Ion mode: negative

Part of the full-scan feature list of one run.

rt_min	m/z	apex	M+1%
4.39	501.149	2.5e1	-
4.39	101.024	1.9e1	-
4.39	143.034	1.5e1	-
4.39	113.024	1.1e1	-
4.39	132.864	7.1e0	-
4.39	433.206	6.8e0	-
4.40	617.153	3.0e0	-
4.41	103.920	1.3e1	-
4.41	119.035	1.2e1	-
4.42	510.195	2.5e1	-
4.43	178.981	1.0e1	-
4.45	359.148	3.5e1	-
4.46	101.944	5.1e0	-
4.46	631.239	1.2e1	-
4.47	134.990	1.5e1	-
4.47	815.336	1.4e1	-
4.47	117.925	7.1e0	-
4.48	633.265	2.2e1	-
4.48	146.938	1.0e1	-
4.48	100.931	9.6e0	-
4.48	162.981	8.5e0	-
4.52	1009.077	2.8e1	-
4.52	332.017	3.3e1	-
4.52	627.951	2.9e1	-
4.52	573.990	1.4e1	-
4.52	462.032	9.3e0	-
4.52	579.994	9.1e0	-
4.53	463.051	2.0e1	-
4.53	544.061	1.6e1	-
4.53	692.920	1.3e1	-
4.54	152.893	2.0e1	-
4.55	115.918	1.1e1	-
4.57	825.292	2.9e1	-
4.57	102.948	2.5e1	-
4.57	501.154	3.7e1	-
4.59	754.220	3.4e1	-
4.60	702.030	1.7e1	-
4.60	673.090	1.0e1	-
4.61	727.079	1.2e1	-
4.61	583.175	5.1e0	-
4.62	728.033	1.7e1	-
4.62	614.124	8.1e0	-
4.63	711.142	1.2e1	-
4.63	718.088	1.0e1	-
4.63	145.937	5.7e0	-
4.63	730.050	1.5e1	-
4.63	103.922	1.4e1	-
4.65	633.271	3.5e1	-
4.65	102.951	2.1e1	-
4.65	103.919	1.3e1	-
4.66	267.082	1.8e1	-
4.66	117.924	9.1e0	-
4.67	566.185	2.7e1	-
4.69	330.144	2.9e1	-
4.72	813.315	7.1e0	-
4.73	161.048	1.9e1	-
4.74	112.988	8.1e0	-
4.74	101.024	8.1e0	-
4.74	759.221	7.6e0	-
4.74	719.284	1.2e1	-
4.74	807.295	6.1e0	-
4.76	183.016	1.3e1	-
4.79	555.228	1.9e1	-
4.79	753.237	1.6e1	-
4.79	474.141	1.0e1	-
4.79	372.116	6.1e0	-
4.79	632.075	2.8e1	-
4.79	562.054	2.6e1	-
4.79	585.195	2.5e1	-
4.79	1085.368	5.1e0	-
4.80	463.145	3.2e1	-
4.80	431.188	1.9e1	-
4.80	595.204	1.6e1	-
4.80	125.875	8.1e0	-
4.81	193.052	3.5e1	-
4.81	539.323	1.3e1	-
4.81	517.065	1.0e1	-
4.81	134.987	5.1e0	-
4.81	782.274	3.3e0	-
4.82	345.109	3.3e1	-
4.82	591.173	1.3e1	-
4.82	578.145	9.1e0	33
4.83	753.209	3.6e1	-
4.83	165.061	5.1e0	-
4.84	797.287	6.1e0	-
4.85	102.949	1.9e1	-
4.85	162.986	9.1e0	-
4.89	193.049	2.7e1	-
4.89	489.953	2.4e1	-
4.89	898.132	1.4e1	-
4.90	740.074	3.1e1	-
4.90	739.075	3.0e1	-
4.90	135.043	2.3e1	-
4.90	1041.180	3.5e1	-
4.90	617.061	2.0e1	-
4.90	1097.145	1.6e1	-
4.90	428.965	1.4e1	-
4.90	1436.211	1.0e1	-
4.90	579.999	5.9e0	-
4.91	741.077	3.1e1	-
4.91	738.078	2.6e1	-
4.91	238.048	2.2e1	-
4.91	457.978	2.1e1	-
4.91	1096.119	1.5e1	-
4.91	771.040	1.3e1	-
4.92	832.996	2.3e1	-
4.92	183.017	1.8e1	-
4.92	226.071	1.5e1	-
4.92	121.027	1.1e1	-
4.92	194.044	9.1e0	-
4.93	747.043	3.6e1	-
4.93	823.298	2.2e1	-
4.93	153.055	1.8e1	-
4.94	467.162	1.9e1	-
4.95	351.160	1.8e1	-
4.95	483.007	1.0e1	-
4.95	178.848	8.1e0	-
4.96	464.954	2.3e1	-
4.96	239.061	1.7e1	-
4.96	1129.106	1.1e1	-
4.97	768.027	2.8e1	-
4.97	699.124	2.7e1	-
4.97	341.096	1.9e1	-
4.97	393.997	1.7e1	-
4.97	1127.092	1.7e1	-
4.98	143.951	3.0e1	-
4.98	455.034	3.0e1	-
4.98	147.047	2.7e1	-
4.98	787.967	1.4e1	-
4.98	549.122	1.2e1	-
4.98	1110.089	1.0e1	-
4.99	705.110	3.6e1	28
4.99	1070.131	2.9e1	-
4.99	1126.048	2.9e1	-
4.99	802.988	2.9e1	-
4.99	349.001	1.6e1	-
4.99	115.920	1.0e1	-
5.00	231.935	3.2e1	-
5.00	743.114	2.4e1	-
5.00	534.177	1.9e1	-
5.00	554.905	1.5e1	-
5.00	765.045	1.0e1	-
5.00	943.344	7.2e0	-
5.01	203.068	1.4e1	-
5.01	150.030	8.8e0	-
5.01	539.119	5.7e0	-
5.02	1172.209	1.8e1	-
5.04	117.929	1.1e1	-
5.05	389.129	2.7e1	-
5.07	754.225	8.1e0	-
5.08	618.093	2.0e1	-
5.09	571.254	2.9e1	-
5.12	163.039	2.1e1	-
5.12	537.327	1.2e1	-
5.12	591.162	9.1e0	-
5.12	792.243	8.1e0	-
5.12	189.018	6.1e0	-
5.12	709.115	4.1e0	-
5.12	615.216	1.6e1	-
5.12	419.119	1.2e1	-
5.12	118.992	1.1e1	-
5.12	100.930	8.1e0	-
5.13	427.194	2.9e1	-
5.14	470.212	3.3e1	-
5.14	732.051	1.6e1	-
5.14	122.058	5.1e0	-
5.15	415.200	2.3e1	-
5.16	115.919	1.9e1	-
5.16	613.125	8.1e0	-
5.17	427.108	2.8e1	-
5.18	517.137	1.1e1	-
5.19	161.045	1.1e1	-
5.19	173.866	6.1e0	-
5.19	101.023	4.1e0	-
5.20	577.156	3.6e1	-
5.20	575.159	8.5e0	-
5.21	730.054	2.7e1	-
5.21	206.972	1.5e1	-
5.21	585.191	8.1e0	-
5.22	134.987	1.5e1	-
5.22	178.980	8.4e0	-
5.22	466.191	4.1e0	-
5.22	854.342	3.0e0	-
5.23	537.315	1.4e1	-
5.23	570.117	7.5e0	-
5.23	190.928	7.1e0	-
5.23	357.123	5.1e0	-
5.23	123.907	4.1e0	-
5.24	662.299	1.2e1	-
5.25	121.029	2.6e1	-
5.25	731.232	9.0e0	-
5.25	581.361	5.1e0	-
5.26	577.146	3.7e1	-
5.26	535.306	1.9e1	-
5.26	417.109	1.2e1	-
5.27	807.312	1.0e1	-
5.27	923.296	7.1e0	-
5.27	100.938	6.1e0	-
5.28	537.325	1.4e1	-
5.28	775.265	1.3e1	-
